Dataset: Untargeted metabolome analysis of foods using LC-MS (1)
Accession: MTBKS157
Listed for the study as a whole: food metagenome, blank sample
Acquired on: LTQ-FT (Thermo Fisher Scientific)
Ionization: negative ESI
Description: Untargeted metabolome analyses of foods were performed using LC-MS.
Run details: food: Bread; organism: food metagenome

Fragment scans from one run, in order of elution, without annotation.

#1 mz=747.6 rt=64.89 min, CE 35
m/z (Th),Abund
688.7,20.6
689.7,100.0

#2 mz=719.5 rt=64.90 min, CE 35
m/z (Th),Abund
659.6,100.0

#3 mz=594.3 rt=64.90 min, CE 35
m/z (Th),Abund
534.4,100.0
548.3,5.9

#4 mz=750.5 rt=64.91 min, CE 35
m/z (Th),Abund
283.4,2.1
295.4,3.1
641.0,2.1
690.5,3.5
691.4,17.3
692.5,100.0
693.4,2.1
706.7,3.5
716.1,2.1
730.0,3.2
734.6,3.0

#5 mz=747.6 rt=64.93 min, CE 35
m/z (Th),Abund
687.6,100.0

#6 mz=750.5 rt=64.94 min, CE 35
m/z (Th),Abund
689.7,47.1
690.5,100.0

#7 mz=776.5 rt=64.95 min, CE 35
m/z (Th),Abund
716.5,100.0

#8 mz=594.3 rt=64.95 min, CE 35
m/z (Th),Abund
534.4,100.0
548.3,3.8

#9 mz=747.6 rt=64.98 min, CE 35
m/z (Th),Abund
687.6,100.0

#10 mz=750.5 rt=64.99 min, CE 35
m/z (Th),Abund
689.7,49.9
690.5,100.0

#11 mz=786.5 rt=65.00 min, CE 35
m/z (Th),Abund
279.3,3.3
281.3,3.9
283.4,7.7
415.2,3.1
417.3,7.0
419.3,15.3
437.4,2.3
699.4,100.0

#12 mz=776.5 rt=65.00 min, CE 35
m/z (Th),Abund
689.3,2.0
716.5,100.0
